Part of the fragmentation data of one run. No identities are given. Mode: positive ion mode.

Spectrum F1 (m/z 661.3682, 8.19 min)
strong (>30%): 541.4070 659.4813
medium (5-30%): 112.0823 142.9384 239.0863 265.1037 283.1148 287.1502 341.3438 358.7756 386.3744 516.3235 542.4083 582.4892

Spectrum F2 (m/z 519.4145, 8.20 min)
strong (>30%): 510.8896 511.3927 513.3698
medium (5-30%): 115.1106 117.0912 173.1471 214.1527 231.1948 233.1732 269.7189 270.2221 511.8931 513.8708 517.3323

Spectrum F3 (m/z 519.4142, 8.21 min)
strong (>30%): 173.1538 510.8929 511.3922 513.3683
medium (5-30%): 115.1112 117.0902 175.1303 214.1533 231.1944 270.2176 298.7411 327.7623 511.8979 513.8731

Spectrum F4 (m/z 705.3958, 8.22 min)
strong (>30%): 585.4317 586.4418
medium (5-30%): 127.9922 142.9366 239.0885 283.1105 287.1424 309.1260 381.2953 541.4086 582.4959 605.4603 626.4225 626.5349

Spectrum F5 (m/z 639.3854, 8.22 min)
strong (>30%): 559.4170 560.4200
medium (5-30%): 215.1460 221.1391 231.1997 233.1680 274.1735 276.1558 293.2045 334.2790 637.4818
weak (<5%): 117.0897 282.1746 491.3647

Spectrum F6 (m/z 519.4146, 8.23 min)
strong (>30%): 173.1531 510.8917 511.3933 513.3702
medium (5-30%): 115.1113 117.0915 175.1326 214.1540 231.1952 233.1743 269.7179 298.7407 511.8937 513.8729

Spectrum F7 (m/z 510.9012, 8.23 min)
strong (>30%): 115.1110 173.1538 175.1323 231.1941 243.1755 269.7179
medium (5-30%): 117.0907 174.1558 214.1569 233.1742 272.1919 289.2346 298.7391 299.2380

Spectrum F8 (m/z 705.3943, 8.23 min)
strong (>30%): 705.3845
medium (5-30%): 142.9414 173.1477 265.1053 585.4330 586.4371 606.4548
weak (<5%): 227.2026 283.1042 309.1290 325.2104 365.1265 556.6837 604.4582

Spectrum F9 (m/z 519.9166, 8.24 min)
strong (>30%): 173.1533 510.8906 511.3925 513.3700
medium (5-30%): 115.1107 117.0909 231.1949 233.1747 243.1753 269.7188 272.1954 289.2368 511.8959 513.8708

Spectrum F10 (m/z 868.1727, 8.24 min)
strong (>30%): 868.1600
medium (5-30%): 115.1091 117.0899 173.1544 214.1571 231.1918 232.1985 365.1227 405.3207 543.3903 735.5284 854.5446 860.3342 865.2514

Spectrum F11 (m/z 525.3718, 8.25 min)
strong (>30%): 513.8695 521.8837 522.3837 522.8856
medium (5-30%): 115.1128 173.1536 214.1544 243.1771 272.1957 272.6988 513.3706 514.3727 514.8730 523.3870

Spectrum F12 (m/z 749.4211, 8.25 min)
strong (>30%): 115.1105 173.1528 231.1948 269.7186 298.7383 749.4117
medium (5-30%): 175.1301 233.1742 243.1743 270.2206 289.2373 743.0603 743.5634 744.0613

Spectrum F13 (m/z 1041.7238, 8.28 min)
strong (>30%): 126.0674 315.1925 471.3102 489.6610 505.3543 786.2390 887.0903 1026.7236

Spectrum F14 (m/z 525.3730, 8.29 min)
strong (>30%): 513.8710 521.8820 522.3842 522.8863
medium (5-30%): 115.1120 173.1532 214.1542 231.1940 243.1754 272.1964 272.6980 513.3694 514.3721 523.3867

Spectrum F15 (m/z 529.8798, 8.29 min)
strong (>30%): 115.1150 173.1524 245.1408 247.0437 521.3558 521.8600 526.3663
medium (5-30%): 249.0442 280.1812 289.2317 347.2849 522.3611 522.8504 524.9001

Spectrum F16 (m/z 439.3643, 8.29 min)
strong (>30%): 109.1003 119.0856 133.1031 135.0775 137.1311 163.1511 184.8878 191.1413 231.2089 241.1938 310.2283 385.1798 421.3612 437.3367

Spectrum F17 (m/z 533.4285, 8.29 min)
strong (>30%): 115.1120 173.1543 521.8571 522.3528 530.3474 531.3456 533.4274
medium (5-30%): 231.1945 309.0954 360.9181 365.2861 396.7607 521.3594 530.8421

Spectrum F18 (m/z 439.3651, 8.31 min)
strong (>30%): 133.0962 149.0953 159.0781 163.0850 177.1629 189.1646 194.1213 201.1579 203.9829 208.1210 221.2309 241.1907 242.2200 391.8534

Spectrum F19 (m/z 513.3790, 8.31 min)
strong (>30%): 115.1119 117.0906 173.1537 231.1953
medium (5-30%): 174.1572 175.1331 185.1331 214.1560 232.1964 233.1749 289.2365 291.2128 347.2781 405.3223

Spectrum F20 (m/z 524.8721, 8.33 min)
strong (>30%): 513.3688 513.8708 521.8829 522.3854 522.8854
medium (5-30%): 173.1538 185.1332 214.1538 231.1949 243.1758 272.1957 301.2169 301.7227 514.3724

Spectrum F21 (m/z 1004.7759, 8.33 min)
strong (>30%): 115.1108 173.1532 231.1944 289.2373
medium (5-30%): 159.1388 174.1560 175.1332 189.1509 232.2004 233.1681 290.2410 291.2130 347.2775 405.3209

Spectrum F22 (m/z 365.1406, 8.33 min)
strong (>30%): 98.9767 135.0668 183.1104 279.2334 319.2876

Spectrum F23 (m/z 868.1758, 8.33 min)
strong (>30%): 101.0965 115.1106 117.0903 173.1530 174.1521 175.1362 231.1956 232.2014 233.1711 291.2213
medium (5-30%): 97.0654 115.0755 157.1456 309.2309

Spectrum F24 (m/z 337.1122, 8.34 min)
strong (>30%): 109.1010 110.0708 137.1310 196.0986 268.1529 305.9602 308.9094 318.2281 335.2201

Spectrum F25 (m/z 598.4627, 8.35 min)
strong (>30%): 117.0934 157.1212 166.0614 264.1856 290.7246 320.2504 532.4114 589.9392 590.4437 591.4461 591.9467 592.4161 592.9170 596.5073

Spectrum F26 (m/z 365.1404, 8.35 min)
strong (>30%): 158.9641 194.8560 347.3300

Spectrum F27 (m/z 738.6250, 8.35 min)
strong (>30%): 145.1210 173.1545 289.2346
medium (5-30%): 115.1132 117.0906 146.1241 175.1335 217.1781 218.1827 233.1740 349.2494 361.2941 599.4359 721.5856

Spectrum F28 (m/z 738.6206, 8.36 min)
strong (>30%): 145.1217 173.1514 289.2361
medium (5-30%): 115.1122 175.1339 217.1771 218.1822 233.1735 290.2351 291.2116 361.2923 405.3177 433.3502 721.5834

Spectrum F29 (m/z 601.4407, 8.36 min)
strong (>30%): 589.9468 590.4379 592.4194 598.4504 598.9514 599.4517
medium (5-30%): 157.1229 175.1338 233.1712 273.2079 311.2922 349.2782 512.6791 592.9175

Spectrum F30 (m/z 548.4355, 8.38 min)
strong (>30%): 173.1533 539.9111 540.4140 542.3884
medium (5-30%): 117.0898 214.1601 233.1742 269.7137 327.7594 347.2783 463.3681 540.9134 542.8927 543.3936

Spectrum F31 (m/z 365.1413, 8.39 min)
strong (>30%): 105.0688 179.0840 226.9510 243.0996 276.2780 277.9394 297.6744

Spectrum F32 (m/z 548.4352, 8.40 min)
strong (>30%): 173.1543 539.9117 540.4111
medium (5-30%): 115.1118 117.0911 214.1541 231.1931 233.1757 269.7184 272.1971 298.7372 540.9131 542.3892 542.8916

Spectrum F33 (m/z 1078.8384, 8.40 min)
strong (>30%): 115.0720 174.1537 204.0596 231.1863 232.1968 281.0437 305.1158 369.2027 521.4022 545.3338 731.4415 742.0779 757.5116 1075.6110

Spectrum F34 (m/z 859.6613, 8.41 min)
strong (>30%): 115.1116 173.1528 231.1941 233.1742 385.8043 656.4979
medium (5-30%): 249.2038 269.7174 270.2079 289.2369 298.7385 365.1432 405.3258 464.3565

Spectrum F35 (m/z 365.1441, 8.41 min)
strong (>30%): 147.0475 164.9079 196.1682 210.8720 243.0840

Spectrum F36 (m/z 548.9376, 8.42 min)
strong (>30%): 539.9130 540.4149
medium (5-30%): 115.1108 117.0910 173.1536 231.1940 233.1748 269.7198 327.7592 540.9149 541.4135 542.3898 542.8915 543.3922

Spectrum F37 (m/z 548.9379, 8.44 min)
strong (>30%): 173.1533 539.9125 540.4138 542.3907
medium (5-30%): 115.1113 117.0901 231.1947 269.7185 289.2345 298.7398 327.7598 540.9152 542.8922 543.3932

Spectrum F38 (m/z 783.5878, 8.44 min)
strong (>30%): 393.2969 413.2661 780.5908 781.0984 781.5892
medium (5-30%): 115.1132 117.0908 173.1542 394.2996 395.3058 414.2692
weak (<5%): 231.1935 233.1719 291.2108

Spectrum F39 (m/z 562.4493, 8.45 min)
strong (>30%): 117.0892 173.1528 365.1494 367.2495 551.3735 553.9338 558.8889 559.3953 559.8909 560.3573 560.3901 560.8618
medium (5-30%): 231.1908 249.0627

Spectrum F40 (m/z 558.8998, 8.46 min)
strong (>30%): 550.3802 558.8918
medium (5-30%): 115.1130 173.1546 247.0417 249.0626 271.1317 309.2063 405.3176 539.9026 550.8792 551.3768 553.9264 555.3922

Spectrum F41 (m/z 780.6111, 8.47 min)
strong (>30%): 115.1121 173.1527 174.1570 175.1325 777.5696 778.5696
medium (5-30%): 117.0900 186.1334 231.1930 233.1740 291.2165 413.2695 487.3144 553.3788

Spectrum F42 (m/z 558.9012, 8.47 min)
strong (>30%): 173.1546 280.1858 550.3755 550.8776 551.3777 553.9222
medium (5-30%): 191.0179 222.1412 233.1780 307.1159 309.1971 365.1476 555.3934 555.8893

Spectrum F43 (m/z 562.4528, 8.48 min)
strong (>30%): 115.1109 550.8792 553.9251 554.9288 558.8948 559.3860 559.8840 560.3616 560.8610
medium (5-30%): 173.1544 231.1971 289.2293 554.4293 560.8973

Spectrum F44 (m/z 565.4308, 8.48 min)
strong (>30%): 561.8721 562.4420 562.9424 563.4417
medium (5-30%): 117.0890 173.1528 233.1746 356.7789 539.9090 540.4192 540.9152 553.9259 555.4347 562.3687

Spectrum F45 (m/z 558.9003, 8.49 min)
strong (>30%): 550.3766 550.8789 555.3874
medium (5-30%): 115.1107 173.1522 231.1952 305.0846 309.2089 539.9225 551.3851 551.8832 553.9297 554.9399 555.8858

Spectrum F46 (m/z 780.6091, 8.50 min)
strong (>30%): 115.1103 117.0887 173.1523 231.1962 233.1730 298.7387 772.5765 777.5690
medium (5-30%): 291.2109 445.3111 487.3177 553.8867 773.5870 778.6476

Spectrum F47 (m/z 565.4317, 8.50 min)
strong (>30%): 291.2140 553.9279 561.8712 562.4410 562.9412 563.4404
medium (5-30%): 232.1850 233.1741 539.9153 542.8898 554.4349 554.9308 562.3695 562.8688

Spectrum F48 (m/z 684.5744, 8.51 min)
strong (>30%): 221.1385 667.5339 668.5401
medium (5-30%): 117.0941 133.0859 177.1095 203.1642 265.1652 283.1674 291.1519 367.2570 644.2906 655.9957 682.8356

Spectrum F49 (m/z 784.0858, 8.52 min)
strong (>30%): 780.5914 781.0964 781.5977
medium (5-30%): 115.1117 117.0905 173.1522 175.1349 231.1923 233.1754 773.0864 782.0942
weak (<5%): 115.0754 174.1607 269.7175

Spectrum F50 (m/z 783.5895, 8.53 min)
strong (>30%): 780.5931 781.0950 781.5979
medium (5-30%): 115.1133 117.0912 173.1528
weak (<5%): 175.1315 231.1943 233.1733 349.2592 772.0684 772.5709

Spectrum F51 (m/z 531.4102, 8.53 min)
strong (>30%): 115.1111 117.0905 173.1538 175.1326 231.1946 233.1730 291.2162 349.2552 407.2990
medium (5-30%): 174.1483 203.1662 262.2001 292.2180 465.3427

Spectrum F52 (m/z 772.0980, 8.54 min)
strong (>30%): 115.1099 117.0905 173.1535 175.1328 231.1932 269.7191 289.2341 301.2113 356.7791
medium (5-30%): 233.1780 291.2163 348.2800 385.8022 553.3698

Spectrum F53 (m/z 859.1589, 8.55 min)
strong (>30%): 115.1116 173.1531 231.1940 233.1740 269.7173 299.2440 443.8362
medium (5-30%): 115.0735 117.0911 289.2379 356.7929 365.7915 423.8272 851.1367

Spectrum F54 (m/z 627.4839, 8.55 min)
strong (>30%): 157.1213 618.9614 619.4524 624.7911 625.4399
medium (5-30%): 117.0903 177.1166 322.2306 371.2646 411.2725 619.9592 623.4606 625.1245 625.9378

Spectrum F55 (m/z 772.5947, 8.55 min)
strong (>30%): 173.1527 231.1946
medium (5-30%): 115.1111 117.0910 174.1547 175.1329 233.1751 298.7418 301.2179 327.7579 330.7371 357.2864 359.2585 360.2572

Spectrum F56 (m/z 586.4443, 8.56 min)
strong (>30%): 173.1539 233.1755 269.7172 272.1940 307.7468 578.7725 580.4221 580.7626 581.0952 582.4117 582.7546 584.4438 584.7792
medium (5-30%): 175.1316

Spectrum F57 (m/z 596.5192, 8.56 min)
strong (>30%): 579.4816 596.5104
medium (5-30%): 133.0857 141.1104 177.1116 221.1366 327.1987 341.3403 342.3437 385.3658 580.4868 581.4897 582.4817 594.4503

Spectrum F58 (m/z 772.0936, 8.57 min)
strong (>30%): 115.1102 117.0919 173.1526 175.1351 231.1955 232.1952 289.2356 291.2143 298.7381 327.7610 414.8292
medium (5-30%): 174.1572 233.1719 356.7817

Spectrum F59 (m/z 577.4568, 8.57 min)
strong (>30%): 115.1108 173.1532 298.7393 568.9319 569.4338 571.4091
medium (5-30%): 117.0890 175.1297 214.1522 231.1946 233.1735 269.7177 327.7569 569.9351

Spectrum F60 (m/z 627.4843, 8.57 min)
strong (>30%): 117.0891 157.1223 175.0995 185.1392 298.7422 319.7551 618.9558 619.1108 619.1618 619.4624 619.9647 624.5271 625.1345 625.7935

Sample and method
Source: Homo sapiens
Instrument: maXis
Material: skin swab
Data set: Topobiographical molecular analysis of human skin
